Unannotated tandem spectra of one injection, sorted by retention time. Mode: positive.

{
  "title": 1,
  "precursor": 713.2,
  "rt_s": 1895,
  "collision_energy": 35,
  "peaks": [[260.1, 76], [328.1, 41], [353.1, 120], [361.1, 1000]]
}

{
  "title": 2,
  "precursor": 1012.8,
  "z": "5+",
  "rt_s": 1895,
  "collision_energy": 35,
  "peaks": [[685.9, 45], [732.9, 49], [741.9, 150], [1193.3, 1000], [1231.1, 73]]
}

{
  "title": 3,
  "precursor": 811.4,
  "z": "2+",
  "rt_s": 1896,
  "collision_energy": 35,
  "peaks": [[666.4, 153], [680.2, 404], [680.9, 116], [722.8, 96], [728.1, 44], [736.4, 139], [737.1, 1000], [788.4, 197], [793.5, 93], [1065.4, 41], [1066.4, 56], [1164.6, 78], [1165.5, 144], [1166.6, 60], [1222.4, 61]]
}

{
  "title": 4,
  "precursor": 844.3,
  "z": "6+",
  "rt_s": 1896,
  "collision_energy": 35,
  "peaks": [[685.5, 240], [733.0, 133], [741.8, 400], [742.6, 145], [790.6, 179], [814.5, 874], [877.7, 422], [895.3, 1000], [904.0, 142], [910.7, 193], [923.6, 178], [952.1, 139], [972.8, 335], [987.5, 147], [991.7, 447], [992.3, 149], [1072.5, 154], [1085.6, 988]]
}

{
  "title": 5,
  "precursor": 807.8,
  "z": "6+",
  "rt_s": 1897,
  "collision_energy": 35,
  "peaks": [[602.8, 117], [629.0, 64], [685.4, 148], [696.6, 94], [742.0, 295], [759.9, 966], [767.3, 83], [780.4, 80], [788.3, 92], [790.5, 90], [840.7, 154], [847.1, 202], [900.2, 152], [903.6, 250], [919.1, 490], [1012.3, 79], [1012.9, 1000], [1120.4, 144]]
}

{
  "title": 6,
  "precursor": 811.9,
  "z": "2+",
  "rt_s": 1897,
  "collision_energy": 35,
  "peaks": [[666.2, 54], [666.9, 117], [680.3, 279], [681.0, 336], [723.3, 130], [728.5, 61], [736.6, 207], [737.4, 1000], [789.0, 186], [793.8, 51], [794.4, 103], [1066.5, 54], [1067.5, 49], [1164.5, 52], [1165.6, 89], [1166.5, 131], [1223.5, 69]]
}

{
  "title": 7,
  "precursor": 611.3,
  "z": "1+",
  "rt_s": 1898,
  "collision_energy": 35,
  "peaks": [[195.1, 113], [196.1, 73], [236.1, 57], [366.2, 110], [367.3, 107], [369.2, 98], [370.3, 65], [397.2, 348], [398.2, 717], [399.2, 808], [437.2, 68], [438.1, 124], [448.3, 277], [449.3, 768], [450.2, 1000], [578.1, 58], [579.2, 426], [593.3, 71]]
}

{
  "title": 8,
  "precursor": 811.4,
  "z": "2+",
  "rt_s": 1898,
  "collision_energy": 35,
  "peaks": [[666.2, 197], [667.1, 57], [679.8, 86], [680.4, 533], [722.8, 151], [728.0, 54], [736.8, 1000], [737.4, 262], [738.1, 45], [788.5, 220], [794.0, 102], [1066.5, 72], [1164.5, 95], [1165.6, 183], [1166.5, 59], [1221.9, 61], [1222.6, 83], [1223.5, 53]]
}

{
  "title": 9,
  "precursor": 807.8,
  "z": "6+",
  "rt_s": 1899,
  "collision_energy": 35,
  "peaks": [[628.8, 48], [685.6, 115], [741.8, 261], [742.6, 54], [759.9, 648], [761.0, 56], [767.3, 130], [838.1, 74], [840.6, 212], [846.8, 179], [847.5, 57], [848.2, 51], [900.1, 212], [903.6, 243], [918.9, 316], [919.5, 66], [1012.8, 1000], [1120.4, 139]]
}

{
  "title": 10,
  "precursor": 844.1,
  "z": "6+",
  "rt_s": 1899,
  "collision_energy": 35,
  "peaks": [[676.4, 109], [685.3, 191], [732.9, 104], [741.9, 551], [791.1, 100], [814.3, 921], [877.5, 119], [895.2, 813], [903.5, 180], [910.7, 90], [923.3, 169], [951.6, 164], [972.7, 146], [991.5, 290], [992.3, 114], [1072.5, 106], [1085.5, 1000], [1193.2, 126]]
}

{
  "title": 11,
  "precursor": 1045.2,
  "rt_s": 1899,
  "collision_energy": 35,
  "peaks": [[796.0, 191], [802.3, 310], [805.2, 232], [819.6, 167], [829.5, 1000], [830.4, 298], [866.8, 674], [877.7, 167], [886.0, 787], [903.5, 572], [904.2, 399], [932.6, 235], [948.2, 423], [960.3, 574], [980.7, 275], [981.6, 193], [989.3, 206], [1017.2, 975]]
}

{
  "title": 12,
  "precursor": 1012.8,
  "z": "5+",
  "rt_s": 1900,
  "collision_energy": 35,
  "peaks": [[624.6, 77], [730.8, 157], [884.0, 350], [889.9, 162], [935.5, 135], [1047.1, 249], [1150.6, 472], [1206.9, 1000]]
}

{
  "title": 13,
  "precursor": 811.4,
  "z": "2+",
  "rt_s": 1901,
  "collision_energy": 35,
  "peaks": [[666.2, 102], [680.3, 588], [722.9, 158], [736.3, 170], [737.0, 1000], [788.5, 188], [793.6, 90], [1066.4, 62], [1164.5, 84], [1165.5, 150], [1222.6, 70]]
}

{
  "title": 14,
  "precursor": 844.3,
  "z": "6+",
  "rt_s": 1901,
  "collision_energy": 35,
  "peaks": [[685.4, 221], [732.9, 111], [742.0, 643], [791.1, 80], [814.5, 893], [877.6, 129], [895.3, 848], [903.3, 148], [903.9, 77], [923.6, 182], [951.5, 80], [952.2, 74], [972.9, 169], [987.8, 84], [991.9, 561], [1072.2, 113], [1085.6, 1000], [1193.3, 174]]
}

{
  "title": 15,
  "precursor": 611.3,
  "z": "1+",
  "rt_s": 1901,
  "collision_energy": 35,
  "peaks": [[195.2, 116], [196.1, 72], [237.2, 68], [365.1, 79], [366.2, 83], [367.2, 97], [369.2, 102], [370.2, 81], [397.2, 371], [398.2, 614], [399.3, 824], [436.3, 73], [437.2, 75], [438.2, 103], [448.2, 281], [449.2, 680], [450.2, 1000], [579.4, 409]]
}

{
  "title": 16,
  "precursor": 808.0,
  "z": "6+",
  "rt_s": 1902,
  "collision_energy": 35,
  "peaks": [[602.5, 59], [685.6, 187], [741.8, 227], [742.6, 134], [759.9, 794], [837.8, 66], [840.7, 157], [842.3, 65], [847.1, 198], [900.1, 163], [903.3, 180], [904.1, 59], [919.1, 351], [956.7, 73], [987.7, 73], [1012.9, 1000], [1120.4, 127], [1121.0, 92]]
}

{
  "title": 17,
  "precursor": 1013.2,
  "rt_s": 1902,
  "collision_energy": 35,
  "peaks": [[554.3, 199], [558.5, 100], [598.3, 156], [620.0, 306], [629.1, 299], [676.1, 374], [677.3, 333], [741.9, 1000], [743.9, 107], [791.5, 329], [807.2, 148], [837.0, 160], [895.4, 826], [898.4, 306], [900.6, 207], [924.6, 151], [940.3, 343], [973.4, 223]]
}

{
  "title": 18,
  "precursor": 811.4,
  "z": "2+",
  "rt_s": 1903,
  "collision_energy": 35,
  "peaks": [[666.2, 123], [666.9, 40], [679.9, 161], [680.5, 425], [722.8, 132], [723.6, 42], [736.8, 1000], [737.6, 240], [788.5, 194], [793.2, 51], [794.0, 62], [1065.5, 43], [1066.5, 70], [1164.7, 79], [1165.6, 194], [1166.5, 49], [1222.6, 75]]
}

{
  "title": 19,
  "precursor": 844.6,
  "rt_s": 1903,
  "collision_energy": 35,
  "peaks": [[602.8, 49], [629.0, 53], [676.5, 101], [677.6, 70], [685.5, 236], [686.4, 61], [696.4, 56], [715.3, 95], [733.0, 122], [734.0, 50], [741.8, 355], [742.5, 299], [753.0, 51], [790.7, 153], [791.7, 60], [810.6, 51], [814.6, 1000]]
}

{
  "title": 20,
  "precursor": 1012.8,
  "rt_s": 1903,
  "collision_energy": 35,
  "peaks": [[525.3, 178], [619.9, 569], [686.2, 215], [711.3, 123], [720.6, 116], [741.7, 396], [881.5, 423], [885.2, 172], [895.0, 1000], [906.6, 242], [920.2, 834], [937.4, 443], [965.7, 297], [980.6, 186], [991.3, 843]]
}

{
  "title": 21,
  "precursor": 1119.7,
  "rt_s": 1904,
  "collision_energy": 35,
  "peaks": [[455.1, 1000], [532.4, 711], [713.3, 450], [755.7, 857], [957.5, 280], [1101.5, 609]]
}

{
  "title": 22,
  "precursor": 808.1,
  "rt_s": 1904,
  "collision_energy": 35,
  "peaks": [[602.8, 169], [628.9, 110], [642.1, 47], [676.3, 64], [677.1, 44], [685.5, 379], [696.8, 96], [707.1, 46], [718.1, 78], [733.0, 101], [741.9, 590], [755.1, 48], [759.9, 1000], [760.6, 82], [763.9, 42], [767.5, 86], [780.4, 41], [790.9, 95]]
}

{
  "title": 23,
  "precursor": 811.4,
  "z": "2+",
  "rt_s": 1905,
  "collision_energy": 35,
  "peaks": [[666.2, 96], [666.9, 42], [680.2, 395], [681.0, 136], [722.7, 83], [723.6, 52], [727.9, 49], [736.9, 1000], [788.5, 178], [793.6, 75], [1066.4, 57], [1164.5, 74], [1165.5, 140], [1166.5, 46], [1222.4, 59]]
}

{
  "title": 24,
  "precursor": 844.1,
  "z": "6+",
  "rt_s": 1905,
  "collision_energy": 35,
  "peaks": [[685.2, 190], [732.9, 126], [741.7, 333], [742.5, 225], [790.8, 142], [814.3, 646], [815.0, 150], [877.5, 152], [895.3, 922], [903.6, 247], [923.7, 131], [951.8, 200], [972.7, 232], [991.7, 465], [992.3, 190], [1072.3, 117], [1085.1, 126], [1085.8, 1000]]
}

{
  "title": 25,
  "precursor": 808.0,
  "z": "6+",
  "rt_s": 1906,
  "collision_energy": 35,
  "peaks": [[602.6, 79], [685.5, 214], [741.9, 286], [759.9, 644], [767.0, 82], [790.7, 100], [840.4, 89], [841.0, 150], [847.0, 230], [848.2, 65], [900.1, 89], [903.2, 158], [904.0, 81], [919.0, 378], [919.6, 170], [1012.8, 1000], [1013.6, 156], [1120.7, 225]]
}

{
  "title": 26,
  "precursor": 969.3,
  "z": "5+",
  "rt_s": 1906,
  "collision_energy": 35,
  "peaks": [[481.2, 57], [539.5, 90], [570.5, 121], [612.5, 58], [742.1, 266], [786.5, 53], [835.5, 124], [901.5, 144], [925.9, 71], [1120.6, 1000], [1158.1, 112], [1158.7, 201], [1235.8, 88], [1247.6, 99], [1256.4, 115], [1376.0, 45], [1607.2, 194]]
}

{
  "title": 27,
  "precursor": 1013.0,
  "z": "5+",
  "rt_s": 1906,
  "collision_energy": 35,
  "peaks": [[476.8, 50], [620.4, 45], [685.1, 66], [741.2, 133], [742.0, 98], [843.8, 70], [881.5, 53], [894.8, 71], [1193.2, 1000], [1197.5, 110], [1231.1, 48], [1316.6, 129], [1330.0, 86], [1902.3, 68]]
}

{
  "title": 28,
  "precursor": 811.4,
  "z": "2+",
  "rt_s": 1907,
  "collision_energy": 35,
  "peaks": [[666.2, 179], [680.2, 494], [681.0, 128], [723.0, 149], [728.1, 85], [736.7, 1000], [737.3, 308], [788.3, 155], [789.0, 64], [793.6, 95], [995.4, 47], [1065.5, 42], [1066.4, 67], [1164.4, 60], [1165.5, 204], [1166.7, 43], [1222.4, 91]]
}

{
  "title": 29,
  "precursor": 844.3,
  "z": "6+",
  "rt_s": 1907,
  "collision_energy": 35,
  "peaks": [[628.7, 86], [685.5, 182], [715.5, 105], [732.8, 81], [742.0, 402], [790.5, 145], [814.4, 848], [877.5, 193], [895.2, 877], [903.5, 202], [910.7, 89], [923.4, 118], [951.4, 111], [972.7, 267], [987.4, 81], [991.6, 300], [992.4, 93], [1085.5, 1000]]
}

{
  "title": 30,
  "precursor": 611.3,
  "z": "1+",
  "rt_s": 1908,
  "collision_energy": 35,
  "peaks": [[195.1, 145], [196.2, 75], [236.2, 50], [366.2, 75], [367.2, 111], [369.1, 116], [370.2, 82], [397.2, 439], [398.3, 679], [399.2, 758], [437.2, 116], [438.2, 109], [448.2, 208], [449.1, 765], [450.1, 1000], [578.7, 146], [579.4, 318], [594.2, 59]]
}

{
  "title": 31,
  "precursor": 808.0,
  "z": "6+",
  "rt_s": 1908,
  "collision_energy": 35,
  "peaks": [[602.7, 156], [685.4, 150], [696.5, 56], [732.9, 87], [741.9, 314], [759.8, 727], [761.0, 55], [767.1, 82], [838.1, 96], [840.6, 131], [847.1, 195], [868.8, 61], [900.0, 124], [903.6, 251], [918.9, 281], [919.7, 69], [1012.8, 1000], [1120.5, 137]]
}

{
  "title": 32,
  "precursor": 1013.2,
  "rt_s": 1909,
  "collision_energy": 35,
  "peaks": [[376.1, 122], [457.2, 217], [607.5, 208], [614.3, 249], [615.2, 154], [621.0, 178], [628.8, 299], [644.8, 121], [682.3, 157], [683.2, 163], [685.4, 527], [688.2, 144], [733.4, 676], [742.1, 1000], [891.1, 191], [895.4, 707], [923.6, 648], [981.1, 193]]
}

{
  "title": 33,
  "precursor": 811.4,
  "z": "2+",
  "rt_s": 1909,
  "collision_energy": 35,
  "peaks": [[666.2, 169], [680.2, 483], [681.0, 191], [723.0, 131], [728.1, 60], [736.8, 1000], [737.5, 337], [788.3, 192], [789.1, 60], [793.7, 83], [994.7, 42], [1066.5, 78], [1164.5, 82], [1165.6, 228], [1166.6, 46], [1221.6, 52], [1222.5, 96]]
}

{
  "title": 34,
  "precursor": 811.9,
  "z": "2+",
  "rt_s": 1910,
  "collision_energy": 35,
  "peaks": [[666.1, 101], [666.9, 163], [680.5, 772], [681.4, 151], [722.7, 82], [723.5, 169], [728.7, 86], [736.8, 670], [737.5, 1000], [789.0, 276], [794.1, 125], [1066.4, 53], [1067.4, 60], [1164.4, 62], [1165.5, 137], [1166.5, 174], [1222.7, 47], [1223.5, 90]]
}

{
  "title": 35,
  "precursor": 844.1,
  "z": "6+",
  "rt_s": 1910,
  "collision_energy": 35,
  "peaks": [[685.3, 176], [733.0, 163], [742.0, 498], [790.6, 134], [791.3, 73], [814.4, 877], [877.6, 83], [895.0, 576], [895.7, 416], [903.6, 216], [923.4, 172], [951.7, 171], [972.9, 157], [987.5, 99], [991.9, 432], [1072.3, 80], [1085.6, 1000], [1193.4, 200]]
}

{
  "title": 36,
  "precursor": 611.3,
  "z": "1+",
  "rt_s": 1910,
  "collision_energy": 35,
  "peaks": [[195.1, 115], [196.1, 97], [237.1, 75], [366.2, 120], [367.3, 136], [369.2, 90], [370.1, 118], [397.2, 370], [398.2, 733], [399.2, 868], [437.1, 78], [438.3, 149], [448.3, 252], [449.2, 1000], [450.3, 989], [578.3, 74], [579.3, 456], [593.2, 100]]
}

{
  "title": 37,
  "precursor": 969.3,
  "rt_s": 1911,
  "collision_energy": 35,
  "peaks": [[641.8, 1000], [677.3, 442], [686.3, 138], [742.0, 798], [812.7, 335], [829.4, 344], [842.6, 243], [851.9, 112], [902.3, 156], [941.0, 775], [941.9, 683]]
}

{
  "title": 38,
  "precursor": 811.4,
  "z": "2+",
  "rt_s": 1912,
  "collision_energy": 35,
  "peaks": [[666.2, 168], [680.2, 541], [680.9, 226], [722.7, 98], [723.3, 60], [728.0, 67], [736.4, 273], [737.0, 1000], [737.9, 64], [788.4, 163], [789.0, 74], [793.7, 120], [1066.5, 79], [1164.4, 86], [1165.5, 178], [1166.6, 52], [1221.6, 53], [1222.5, 87]]
}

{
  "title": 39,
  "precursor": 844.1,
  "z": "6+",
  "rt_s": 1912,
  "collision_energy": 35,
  "peaks": [[685.4, 205], [733.0, 173], [741.9, 615], [790.6, 120], [814.6, 1000], [878.0, 188], [894.7, 131], [895.3, 989], [903.4, 120], [904.1, 104], [910.8, 123], [923.5, 204], [951.6, 139], [972.9, 281], [991.9, 510], [1085.4, 896], [1086.1, 295], [1193.2, 153]]
}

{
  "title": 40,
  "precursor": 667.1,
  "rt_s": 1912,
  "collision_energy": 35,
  "peaks": [[269.1, 48], [323.1, 96], [330.0, 110], [345.1, 1000]]
}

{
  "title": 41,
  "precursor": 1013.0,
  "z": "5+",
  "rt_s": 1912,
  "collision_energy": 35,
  "peaks": [[633.9, 82], [685.6, 389], [733.4, 79], [741.8, 406], [742.5, 286], [815.9, 186], [826.4, 100], [952.0, 180], [994.3, 211], [1041.8, 179], [1085.6, 175], [1193.3, 1000], [1194.2, 477], [1195.8, 109], [1197.8, 375], [1231.2, 184], [1568.8, 127], [1605.9, 165]]
}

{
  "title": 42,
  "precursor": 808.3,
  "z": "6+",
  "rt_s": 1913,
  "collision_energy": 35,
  "peaks": [[602.9, 90], [629.0, 63], [685.4, 170], [696.6, 131], [732.8, 92], [742.0, 256], [760.0, 644], [767.4, 128], [840.7, 195], [842.6, 70], [847.2, 216], [869.1, 64], [900.1, 203], [903.6, 245], [919.2, 434], [987.5, 80], [1013.0, 1000], [1120.9, 223]]
}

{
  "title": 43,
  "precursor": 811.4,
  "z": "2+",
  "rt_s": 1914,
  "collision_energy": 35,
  "peaks": [[666.1, 159], [680.2, 709], [681.0, 147], [722.7, 164], [723.4, 63], [727.7, 58], [736.5, 669], [737.1, 1000], [788.2, 243], [788.9, 76], [793.7, 115], [1065.4, 94], [1066.5, 69], [1164.5, 123], [1165.5, 224], [1166.6, 53], [1221.5, 68], [1222.5, 88]]
}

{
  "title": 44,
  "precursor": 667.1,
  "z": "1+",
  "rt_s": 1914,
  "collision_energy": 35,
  "peaks": [[323.1, 106], [330.1, 96], [345.1, 1000]]
}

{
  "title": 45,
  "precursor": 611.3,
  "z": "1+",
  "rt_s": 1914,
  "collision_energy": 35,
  "peaks": [[195.0, 154], [196.1, 75], [365.2, 53], [366.3, 125], [367.3, 99], [369.2, 68], [370.1, 81], [397.3, 288], [398.2, 738], [399.2, 823], [436.2, 53], [437.2, 103], [438.3, 120], [448.2, 204], [449.2, 718], [450.2, 1000], [578.2, 60], [579.2, 385]]
}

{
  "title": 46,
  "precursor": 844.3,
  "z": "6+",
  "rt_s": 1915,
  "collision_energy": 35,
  "peaks": [[685.5, 190], [733.1, 197], [741.8, 305], [742.4, 287], [790.8, 134], [814.6, 931], [878.3, 123], [895.5, 1000], [903.7, 199], [923.6, 209], [951.8, 129], [972.9, 196], [987.7, 114], [991.7, 334], [992.3, 237], [1085.5, 695], [1086.1, 549], [1193.4, 121]]
}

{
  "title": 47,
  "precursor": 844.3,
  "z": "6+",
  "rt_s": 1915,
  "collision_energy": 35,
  "peaks": [[628.9, 115], [685.2, 137], [732.9, 115], [741.9, 669], [790.8, 158], [814.4, 903], [877.7, 155], [895.2, 730], [903.4, 150], [910.9, 148], [923.3, 131], [972.6, 172], [987.5, 179], [991.7, 647], [1015.8, 120], [1072.5, 147], [1085.6, 1000], [1193.3, 163]]
}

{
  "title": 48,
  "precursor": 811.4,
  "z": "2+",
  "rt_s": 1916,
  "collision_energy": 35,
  "peaks": [[666.2, 121], [679.8, 83], [680.5, 398], [722.8, 112], [723.4, 43], [736.9, 1000], [788.5, 170], [793.2, 50], [794.0, 75], [1066.5, 44], [1164.6, 82], [1165.6, 141], [1166.6, 42], [1222.6, 60]]
}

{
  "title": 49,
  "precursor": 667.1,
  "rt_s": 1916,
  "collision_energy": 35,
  "peaks": [[269.1, 49], [323.1, 103], [330.2, 86], [345.1, 1000]]
}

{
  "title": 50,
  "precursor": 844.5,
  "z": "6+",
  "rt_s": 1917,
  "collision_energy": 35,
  "peaks": [[685.5, 283], [715.3, 99], [733.2, 153], [741.8, 266], [742.4, 166], [790.8, 108], [814.4, 679], [877.7, 179], [895.3, 862], [903.5, 223], [910.6, 160], [923.5, 179], [951.6, 136], [972.8, 207], [991.4, 150], [992.0, 588], [1085.6, 1000], [1193.1, 115]]
}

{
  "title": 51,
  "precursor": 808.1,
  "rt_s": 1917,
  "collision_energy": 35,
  "peaks": [[599.3, 42], [602.6, 63], [629.0, 43], [641.2, 41], [676.6, 67], [685.6, 104], [686.4, 48], [715.5, 71], [718.3, 81], [732.9, 98], [741.9, 361], [759.9, 1000], [761.2, 67], [780.3, 52], [787.9, 56], [790.5, 89]]
}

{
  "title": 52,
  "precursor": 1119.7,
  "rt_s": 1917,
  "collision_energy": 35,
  "peaks": [[671.6, 160], [890.4, 392], [1083.5, 1000], [1084.3, 633]]
}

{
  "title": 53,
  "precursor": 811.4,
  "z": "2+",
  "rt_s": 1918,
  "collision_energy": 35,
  "peaks": [[666.2, 172], [667.0, 51], [680.2, 569], [680.9, 224], [722.8, 144], [723.4, 53], [728.1, 59], [736.8, 1000], [737.4, 274], [788.6, 176], [793.6, 84], [794.4, 50], [1066.4, 78], [1164.5, 85], [1165.5, 208], [1166.4, 60], [1222.6, 104]]
}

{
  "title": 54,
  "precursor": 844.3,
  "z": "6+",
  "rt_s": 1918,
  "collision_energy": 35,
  "peaks": [[685.4, 283], [741.9, 409], [810.3, 121], [814.4, 959], [877.8, 288], [895.3, 1000], [903.2, 129], [903.9, 155], [910.6, 109], [923.6, 170], [951.8, 198], [972.7, 221], [991.5, 393], [992.2, 176], [1072.9, 137], [1085.3, 883], [1086.0, 359], [1193.2, 138]]
}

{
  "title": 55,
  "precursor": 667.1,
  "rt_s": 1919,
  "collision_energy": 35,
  "peaks": [[269.2, 52], [323.1, 128], [330.2, 90], [345.1, 1000]]
}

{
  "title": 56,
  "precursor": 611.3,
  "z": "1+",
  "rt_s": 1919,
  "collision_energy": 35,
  "peaks": [[195.1, 121], [196.1, 110], [366.2, 93], [367.3, 112], [369.4, 59], [370.2, 102], [397.2, 335], [398.2, 690], [399.3, 744], [436.2, 59], [437.2, 139], [438.2, 141], [448.2, 190], [449.2, 786], [450.3, 1000], [578.5, 88], [579.3, 403], [593.3, 84]]
}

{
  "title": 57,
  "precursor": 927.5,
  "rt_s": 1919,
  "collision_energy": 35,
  "peaks": [[388.9, 327], [422.1, 254], [424.3, 117], [554.3, 177], [591.4, 232], [623.0, 758], [626.8, 211], [638.8, 894], [682.4, 102], [683.4, 262], [741.2, 450], [851.2, 1000]]
}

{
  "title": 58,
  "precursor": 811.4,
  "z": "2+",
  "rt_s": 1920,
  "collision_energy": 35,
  "peaks": [[666.3, 121], [680.2, 365], [681.0, 129], [722.7, 123], [723.4, 49], [736.9, 1000], [788.5, 187], [793.6, 108], [1066.4, 59], [1164.5, 70], [1165.5, 153], [1166.5, 41], [1222.5, 75]]
}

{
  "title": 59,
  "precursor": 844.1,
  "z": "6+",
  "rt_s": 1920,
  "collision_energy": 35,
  "peaks": [[628.7, 132], [685.2, 176], [742.0, 602], [790.7, 141], [814.3, 852], [815.2, 191], [877.7, 126], [895.3, 1000], [903.5, 290], [923.5, 176], [972.5, 135], [987.7, 123], [991.3, 182], [992.0, 601], [1072.4, 126], [1085.1, 185], [1085.7, 954], [1193.4, 180]]
}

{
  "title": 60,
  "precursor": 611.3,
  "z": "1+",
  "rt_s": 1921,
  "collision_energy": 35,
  "peaks": [[195.2, 114], [196.2, 93], [366.3, 57], [367.2, 102], [368.3, 50], [369.2, 93], [370.2, 55], [397.2, 346], [398.3, 596], [399.3, 790], [436.2, 71], [437.2, 59], [438.2, 137], [448.3, 234], [449.2, 637], [450.2, 1000], [579.2, 410], [593.3, 56]]
}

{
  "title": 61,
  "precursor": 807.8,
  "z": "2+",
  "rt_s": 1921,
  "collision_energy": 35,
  "peaks": [[620.1, 113], [641.9, 136], [680.2, 162], [685.4, 264], [732.9, 247], [733.6, 124], [741.8, 248], [755.3, 148], [759.8, 923], [780.4, 122], [790.4, 125], [840.7, 306], [847.2, 277], [894.1, 131], [903.5, 245], [918.9, 359], [1012.8, 1000], [1120.2, 166]]
}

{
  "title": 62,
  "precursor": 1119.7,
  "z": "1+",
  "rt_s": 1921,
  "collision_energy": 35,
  "peaks": [[614.3, 216], [795.1, 398], [957.3, 300], [1073.6, 467], [1087.0, 1000], [1101.7, 574]]
}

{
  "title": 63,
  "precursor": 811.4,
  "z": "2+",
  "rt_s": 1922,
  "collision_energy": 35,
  "peaks": [[666.2, 93], [667.0, 57], [680.3, 619], [722.7, 126], [723.4, 59], [728.1, 64], [736.8, 1000], [737.4, 263], [788.6, 227], [793.5, 110], [995.5, 52], [1065.6, 44], [1066.5, 80], [1164.4, 79], [1165.5, 195], [1166.7, 61], [1222.5, 86]]
}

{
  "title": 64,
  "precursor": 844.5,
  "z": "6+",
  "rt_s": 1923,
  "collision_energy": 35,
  "peaks": [[685.5, 265], [733.0, 125], [741.9, 563], [790.8, 160], [814.4, 812], [877.7, 150], [895.2, 885], [903.6, 181], [910.8, 137], [923.5, 128], [951.6, 117], [972.7, 212], [991.9, 566], [1072.7, 110], [1085.6, 1000], [1123.3, 80], [1193.4, 130], [1482.6, 88]]
}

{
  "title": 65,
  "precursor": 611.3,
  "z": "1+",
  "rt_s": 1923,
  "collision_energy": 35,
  "peaks": [[195.1, 130], [196.1, 124], [366.3, 91], [367.3, 106], [368.3, 69], [369.2, 71], [370.2, 84], [397.2, 351], [398.2, 689], [399.2, 939], [436.2, 90], [437.2, 144], [438.2, 137], [448.2, 197], [449.1, 811], [450.1, 1000], [578.4, 71], [579.3, 385]]
}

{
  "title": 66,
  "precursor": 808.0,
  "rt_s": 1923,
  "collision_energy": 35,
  "peaks": [[602.6, 98], [603.2, 51], [629.1, 122], [676.6, 61], [685.2, 167], [686.1, 83], [728.3, 64], [732.8, 76], [741.9, 432], [742.8, 61], [759.8, 1000], [761.1, 94], [775.5, 63], [780.5, 138], [781.6, 84], [788.0, 90], [790.5, 122], [791.4, 69]]
}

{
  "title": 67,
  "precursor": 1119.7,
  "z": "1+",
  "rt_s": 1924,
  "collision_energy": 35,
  "peaks": [[433.4, 120], [650.1, 84], [656.6, 425], [712.6, 1000], [812.2, 244], [939.2, 467]]
}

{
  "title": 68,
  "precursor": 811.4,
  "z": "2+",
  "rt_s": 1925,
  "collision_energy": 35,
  "peaks": [[666.2, 123], [680.2, 382], [680.9, 131], [722.8, 85], [736.9, 1000], [737.9, 43], [788.3, 97], [788.9, 65], [793.5, 57], [1066.4, 67], [1164.8, 77], [1165.6, 146], [1166.5, 51], [1222.6, 75]]
}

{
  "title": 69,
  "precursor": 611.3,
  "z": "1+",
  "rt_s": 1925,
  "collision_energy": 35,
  "peaks": [[195.1, 129], [196.2, 84], [237.3, 68], [365.2, 74], [366.2, 109], [367.2, 139], [369.2, 81], [370.2, 64], [397.2, 331], [398.2, 684], [399.2, 804], [436.2, 62], [437.2, 85], [438.2, 132], [448.2, 227], [449.2, 763], [450.2, 1000], [579.2, 471]]
}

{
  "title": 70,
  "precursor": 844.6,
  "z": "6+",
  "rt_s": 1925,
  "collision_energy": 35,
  "peaks": [[676.7, 94], [685.5, 211], [733.6, 141], [741.9, 425], [742.6, 161], [790.6, 126], [814.4, 853], [877.8, 240], [894.9, 146], [895.5, 780], [903.3, 189], [910.8, 107], [951.5, 122], [973.0, 198], [991.8, 564], [1072.5, 147], [1085.6, 1000], [1193.2, 127]]
}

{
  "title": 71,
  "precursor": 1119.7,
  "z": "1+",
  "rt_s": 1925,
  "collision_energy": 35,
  "peaks": [[432.9, 887], [638.4, 481], [775.9, 847], [829.5, 1000], [1101.4, 648]]
}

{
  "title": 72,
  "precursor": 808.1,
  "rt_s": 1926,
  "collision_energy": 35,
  "peaks": [[602.5, 47], [605.6, 76], [628.9, 94], [642.7, 69], [676.6, 70], [680.4, 68], [685.3, 161], [696.6, 151], [715.8, 63], [733.0, 122], [742.0, 327], [743.1, 61], [759.9, 1000], [761.1, 53], [767.5, 126], [780.4, 48], [787.9, 58], [790.4, 53]]
}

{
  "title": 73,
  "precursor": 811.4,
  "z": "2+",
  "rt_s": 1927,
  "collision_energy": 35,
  "peaks": [[666.3, 125], [680.2, 334], [681.0, 114], [723.0, 144], [727.9, 41], [736.9, 1000], [737.9, 61], [788.3, 129], [788.9, 45], [793.7, 100], [1066.4, 55], [1164.6, 41], [1165.5, 137], [1166.6, 46], [1222.5, 80]]
}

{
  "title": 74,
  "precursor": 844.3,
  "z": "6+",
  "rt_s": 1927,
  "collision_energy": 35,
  "peaks": [[676.4, 99], [685.4, 246], [715.3, 101], [741.9, 673], [814.4, 783], [877.4, 162], [878.0, 132], [895.2, 992], [903.6, 219], [910.6, 142], [923.2, 91], [951.6, 198], [972.8, 260], [991.7, 395], [1029.7, 103], [1072.4, 102], [1085.5, 1000], [1193.1, 143]]
}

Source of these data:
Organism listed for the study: Spinacia oleracea
Acquired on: LTQ-FT (Thermo Fisher Scientific)
This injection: tissue: leaf; cultivar: Kanaji; organism: Spinacia oleracea
Data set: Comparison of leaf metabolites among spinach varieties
